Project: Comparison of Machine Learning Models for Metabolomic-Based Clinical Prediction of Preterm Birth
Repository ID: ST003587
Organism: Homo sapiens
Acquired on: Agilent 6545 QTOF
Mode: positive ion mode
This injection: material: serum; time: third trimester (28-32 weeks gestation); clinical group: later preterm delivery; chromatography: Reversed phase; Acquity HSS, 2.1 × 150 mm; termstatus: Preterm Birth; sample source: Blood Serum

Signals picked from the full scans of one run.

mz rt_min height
212.119 4.47 8.0e2
991.570 4.47 6.2e2
989.566 4.48 4.4e3
285.131 4.48 1.1e3
251.088 4.48 8.8e2
927.528 4.48 8.6e2
149.552 4.48 8.6e2
832.458 4.48 5.8e2
155.107 4.48 9.9e2
254.175 4.48 8.3e2
874.503 4.49 4.3e3
258.132 4.49 1.7e3
101.060 4.49 8.3e2
407.224 4.49 1.7e3
240.181 4.49 1.6e3
126.091 4.49 9.3e2
341.216 4.50 1.6e3
185.128 4.50 8.5e2
893.515 4.50 7.3e2
254.137 4.50 2.8e3
848.487 4.50 2.0e3
175.074 4.50 1.8e3
344.194 4.50 1.4e3
232.154 4.50 9.5e2
731.408 4.50 9.1e2
542.316 4.50 7.3e2
214.144 4.50 6.3e2
290.186 4.50 6.1e2
120.081 4.51 3.7e3
179.068 4.51 1.7e3
175.131 4.51 9.2e2
258.243 4.51 8.2e2
494.275 4.51 7.1e2
483.790 4.51 6.0e2
774.450 4.51 6.0e2
890.502 4.51 5.9e2
153.091 4.51 9.5e2
301.152 4.51 8.4e2
987.559 4.51 7.6e2
156.081 4.52 2.7e3
